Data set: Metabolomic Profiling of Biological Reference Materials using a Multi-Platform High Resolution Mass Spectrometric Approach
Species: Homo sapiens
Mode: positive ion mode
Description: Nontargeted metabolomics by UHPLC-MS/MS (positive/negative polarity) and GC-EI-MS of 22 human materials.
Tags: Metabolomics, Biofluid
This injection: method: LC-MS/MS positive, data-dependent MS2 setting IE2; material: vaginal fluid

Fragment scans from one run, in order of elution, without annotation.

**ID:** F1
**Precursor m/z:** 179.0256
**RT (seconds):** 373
m/e	INTENSITY
179.0243	9999
132.9693	7557
116.9744	3831
116.0238	3299
107.0854	5688
105.0699	7780
52.9185	3246
$$$$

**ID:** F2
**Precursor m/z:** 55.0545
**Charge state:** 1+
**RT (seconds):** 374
m/e	INTENSITY
55.0545	9999
53.0389	3757
53.0025	1540
51.0233	265
$$$$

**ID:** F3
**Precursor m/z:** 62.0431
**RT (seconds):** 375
m/e	INTENSITY
62.0432	9999
62.0369	6391
62.0321	1608
$$$$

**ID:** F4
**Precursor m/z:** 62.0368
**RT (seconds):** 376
m/e	INTENSITY
62.0368	9999
59.9741	337
50.3975	298
$$$$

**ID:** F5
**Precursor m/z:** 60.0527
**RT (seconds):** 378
m/e	INTENSITY
60.0527	9999
54.0058	106
$$$$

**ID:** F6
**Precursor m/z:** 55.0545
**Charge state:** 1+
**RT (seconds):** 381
m/e	INTENSITY
55.0545	9999
53.0389	3542
53.0025	1656
51.0233	177
$$$$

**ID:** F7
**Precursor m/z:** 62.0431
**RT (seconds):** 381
m/e	INTENSITY
62.0432	9999
55.8892	252
$$$$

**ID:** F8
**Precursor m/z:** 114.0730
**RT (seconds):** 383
m/e	INTENSITY
108.9581	1730
91.0573	2549
90.9476	6542
86.0712	937
73.0467	560
72.9371	9999
72.0807	461
68.0496	362
$$$$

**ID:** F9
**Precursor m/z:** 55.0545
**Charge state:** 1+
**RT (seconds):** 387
m/e	INTENSITY
55.0545	9999
53.0389	3833
53.0025	1723
51.0232	203
$$$$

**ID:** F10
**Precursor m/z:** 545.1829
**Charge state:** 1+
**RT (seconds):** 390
m/e	INTENSITY
527.2899	911
515.2890	562
458.2695	2255
440.2586	575
429.2091	661
342.1776	3133
252.0717	9999
245.1240	721
237.1342	950
92.0788	697
80.0645	372
70.0652	1010
59.0292	403
$$$$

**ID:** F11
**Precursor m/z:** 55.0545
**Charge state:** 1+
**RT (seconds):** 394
m/e	INTENSITY
55.0545	9999
53.0389	3559
53.0025	1616
$$$$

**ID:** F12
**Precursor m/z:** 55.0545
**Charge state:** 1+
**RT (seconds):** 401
m/e	INTENSITY
55.0545	9999
53.0389	3845
53.0025	1722
51.0233	201
$$$$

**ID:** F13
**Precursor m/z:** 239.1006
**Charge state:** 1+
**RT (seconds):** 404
m/e	INTENSITY
239.1006	6767
151.0841	1110
86.0963	9999
$$$$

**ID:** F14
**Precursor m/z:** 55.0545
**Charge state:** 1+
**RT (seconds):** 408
m/e	INTENSITY
55.0545	9999
53.0389	3696
53.0025	1820
51.0232	252
$$$$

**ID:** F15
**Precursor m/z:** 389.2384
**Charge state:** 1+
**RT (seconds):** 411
m/e	INTENSITY
389.2414	9818
371.2282	9999
276.1555	604
260.1962	2315
258.1438	773
243.1330	1291
240.1338	2578
215.1389	658
201.1232	2423
183.1128	1672
175.1188	659
161.1282	7944
147.0763	2644
144.1018	4626
130.0499	771
129.1021	9218
102.0549	438
101.1072	840
86.0963	642
84.0806	5893
84.0445	542
72.0807	795
$$$$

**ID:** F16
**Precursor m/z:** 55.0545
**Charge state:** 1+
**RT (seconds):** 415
m/e	INTENSITY
55.0545	9999
53.0389	3569
53.0025	1815
51.0232	114
$$$$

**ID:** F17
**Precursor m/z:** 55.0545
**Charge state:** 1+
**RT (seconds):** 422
m/e	INTENSITY
55.0545	9999
53.0389	3691
53.0025	1817
$$$$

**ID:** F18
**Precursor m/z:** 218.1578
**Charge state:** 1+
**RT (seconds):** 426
m/e	INTENSITY
218.1579	1221
172.1525	321
119.0897	342
118.0863	393
73.0841	5995
72.0807	9999
55.0545	372
$$$$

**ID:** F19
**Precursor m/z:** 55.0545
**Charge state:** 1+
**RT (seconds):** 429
m/e	INTENSITY
55.0545	9999
53.0389	3662
53.0025	1776
51.0233	166
$$$$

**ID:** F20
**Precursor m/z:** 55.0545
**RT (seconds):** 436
m/e	INTENSITY
55.0545	9999
53.0389	3906
53.0025	2071
51.0233	172
$$$$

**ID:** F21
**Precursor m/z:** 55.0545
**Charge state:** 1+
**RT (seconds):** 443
m/e	INTENSITY
55.0545	9999
53.0389	4111
53.0025	1977
51.0232	256
$$$$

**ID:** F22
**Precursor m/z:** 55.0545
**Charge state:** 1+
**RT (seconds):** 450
m/e	INTENSITY
55.0545	9999
53.0389	3484
53.0025	1916
51.0233	207
$$$$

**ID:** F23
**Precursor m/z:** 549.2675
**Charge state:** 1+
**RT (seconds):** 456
m/e	INTENSITY
341.1812	9999
324.1537	419
306.1440	469
244.1285	3215
209.0916	2126
195.1128	394
181.0966	601
147.0763	500
70.0648	810
$$$$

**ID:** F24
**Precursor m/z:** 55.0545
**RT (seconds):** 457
m/e	INTENSITY
55.0545	9999
53.0389	3574
53.0025	1557
51.0232	163
$$$$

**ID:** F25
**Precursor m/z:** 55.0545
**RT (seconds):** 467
m/e	INTENSITY
55.0545	9999
53.0389	3950
53.0025	1726
51.0232	168
$$$$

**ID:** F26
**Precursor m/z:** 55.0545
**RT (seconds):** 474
m/e	INTENSITY
55.0545	9999
53.0389	3933
53.0026	1737
51.0232	126
$$$$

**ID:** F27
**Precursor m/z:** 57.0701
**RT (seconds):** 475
m/e	INTENSITY
53.9979	2093
53.0025	9999
$$$$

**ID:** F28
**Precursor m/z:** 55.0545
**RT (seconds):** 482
m/e	INTENSITY
55.0545	9999
53.0389	3691
53.0025	1827
51.0233	200
$$$$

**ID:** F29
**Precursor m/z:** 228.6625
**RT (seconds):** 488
m/e	INTENSITY
116.0704	9999
86.0963	5014
70.0651	573
$$$$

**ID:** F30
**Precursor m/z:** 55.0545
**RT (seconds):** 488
m/e	INTENSITY
55.0545	9999
53.0389	3645
53.0137	228
53.0025	1803
$$$$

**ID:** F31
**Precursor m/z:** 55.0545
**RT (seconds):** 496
m/e	INTENSITY
55.0545	9999
53.0389	3415
53.0025	1586
51.0232	162
$$$$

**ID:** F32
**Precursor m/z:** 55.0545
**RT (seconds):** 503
m/e	INTENSITY
55.0545	9999
53.0389	3645
53.0138	220
53.0025	1725
51.0232	168
$$$$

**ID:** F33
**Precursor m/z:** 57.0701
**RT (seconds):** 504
m/e	INTENSITY
55.0545	3193
53.9977	2676
53.0025	9999
$$$$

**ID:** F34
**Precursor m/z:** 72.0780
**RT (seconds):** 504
m/e	INTENSITY
72.0807	7983
57.0575	3066
56.0497	449
55.0545	9999
53.0389	362
$$$$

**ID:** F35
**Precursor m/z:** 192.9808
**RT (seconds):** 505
m/e	INTENSITY
192.9806	9999
164.9858	637
156.0148	1734
155.0183	117
155.0071	723
145.0226	58
128.0196	65
127.0121	1368
89.0384	62
$$$$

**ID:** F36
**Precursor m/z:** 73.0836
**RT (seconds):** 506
m/e	INTENSITY
73.0841	1021
56.0579	1322
55.0545	9999
53.0389	446
$$$$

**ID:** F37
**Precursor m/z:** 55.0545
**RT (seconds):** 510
m/e	INTENSITY
55.0545	9999
53.0389	3901
53.0025	1867
$$$$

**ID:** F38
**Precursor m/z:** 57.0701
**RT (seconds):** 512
m/e	INTENSITY
53.0025	9999
$$$$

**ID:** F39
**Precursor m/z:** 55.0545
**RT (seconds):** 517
m/e	INTENSITY
55.0545	9999
53.0389	3696
53.0025	1981
$$$$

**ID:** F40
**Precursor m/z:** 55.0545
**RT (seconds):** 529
m/e	INTENSITY
55.0545	9999
53.0389	3955
53.0025	1752
51.0233	178
$$$$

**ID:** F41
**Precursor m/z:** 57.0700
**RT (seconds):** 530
m/e	INTENSITY
53.0025	9999
$$$$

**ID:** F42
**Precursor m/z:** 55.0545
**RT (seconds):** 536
m/e	INTENSITY
55.0545	9999
53.0389	3794
53.0025	1849
51.0232	147
$$$$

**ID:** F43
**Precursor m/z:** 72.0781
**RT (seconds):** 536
m/e	INTENSITY
72.0807	8139
57.0575	3108
56.0497	485
55.0545	9999
53.0389	340
$$$$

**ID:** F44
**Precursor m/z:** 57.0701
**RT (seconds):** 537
m/e	INTENSITY
53.0025	9999
$$$$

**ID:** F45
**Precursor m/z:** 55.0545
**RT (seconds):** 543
m/e	INTENSITY
55.0545	9999
53.0389	3781
53.0025	1926
51.0233	142
$$$$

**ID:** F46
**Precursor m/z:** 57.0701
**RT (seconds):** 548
m/e	INTENSITY
53.0025	9999
$$$$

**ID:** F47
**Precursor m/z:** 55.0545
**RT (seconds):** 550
m/e	INTENSITY
55.0545	9999
53.0389	3596
53.0025	1827
$$$$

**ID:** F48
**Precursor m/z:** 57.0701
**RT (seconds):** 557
m/e	INTENSITY
53.0025	9999
$$$$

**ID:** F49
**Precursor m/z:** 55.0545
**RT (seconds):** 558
m/e	INTENSITY
55.0545	9999
53.0389	3469
53.0026	1711
51.1668	123
51.0232	214
$$$$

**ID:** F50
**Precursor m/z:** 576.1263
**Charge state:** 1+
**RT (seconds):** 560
m/e	INTENSITY
457.1271	898
415.0803	7148
397.0700	9999
371.0917	641
358.0574	453
353.0826	1024
345.1137	846
327.1011	3186
272.0436	944
254.0331	8319
236.0227	2737
228.0531	726
218.0128	549
210.0434	1228
192.0332	474
86.0963	350
70.0651	578
$$$$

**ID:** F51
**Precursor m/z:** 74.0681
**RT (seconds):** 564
m/e	INTENSITY
72.0279	699
71.0292	1283
71.0014	517
68.5264	1152
65.8236	516
62.5435	469
61.9761	438
60.5200	543
60.0219	598
59.5213	2292
57.0337	1810
56.8135	470
56.0579	9999
56.0497	5049
52.4594	407
$$$$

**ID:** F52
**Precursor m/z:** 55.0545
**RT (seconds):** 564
m/e	INTENSITY
55.0545	9999
53.0389	4165
53.0025	2063
51.0232	227
$$$$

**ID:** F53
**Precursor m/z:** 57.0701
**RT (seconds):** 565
m/e	INTENSITY
53.0026	9999
$$$$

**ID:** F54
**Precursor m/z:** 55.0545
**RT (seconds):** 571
m/e	INTENSITY
55.0545	9999
53.0389	4001
53.0025	1792
$$$$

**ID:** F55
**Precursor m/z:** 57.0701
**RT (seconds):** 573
m/e	INTENSITY
53.0025	9999
$$$$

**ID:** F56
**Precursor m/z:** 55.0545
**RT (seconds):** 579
m/e	INTENSITY
55.0545	9999
53.0389	3757
53.0025	1828
51.0233	237
$$$$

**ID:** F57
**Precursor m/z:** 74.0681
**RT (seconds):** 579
m/e	INTENSITY
74.0680	2544
72.0278	543
71.0290	1572
68.5264	1890
64.2703	539
61.7171	468
60.0218	420
59.5214	2443
58.9982	526
57.0451	576
57.0337	2228
56.9956	479
56.0578	9999
56.0497	4205
55.2149	466
$$$$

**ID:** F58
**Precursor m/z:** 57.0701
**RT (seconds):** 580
m/e	INTENSITY
53.0025	9999
$$$$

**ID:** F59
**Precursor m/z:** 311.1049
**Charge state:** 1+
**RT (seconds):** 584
m/e	INTENSITY
311.1055	2856
265.0996	1958
118.0319	9999
$$$$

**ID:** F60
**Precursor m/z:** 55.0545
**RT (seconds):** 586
m/e	INTENSITY
55.0545	9999
53.0389	3552
53.0025	2217
$$$$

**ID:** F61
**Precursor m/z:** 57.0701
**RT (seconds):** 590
m/e	INTENSITY
53.0025	9999
$$$$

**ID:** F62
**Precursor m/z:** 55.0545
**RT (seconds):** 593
m/e	INTENSITY
55.0545	9999
53.0389	4094
53.0025	1565
51.0233	268
$$$$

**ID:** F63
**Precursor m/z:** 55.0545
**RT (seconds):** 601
m/e	INTENSITY
55.0545	9999
53.0389	3693
53.0025	2016
51.0232	137
$$$$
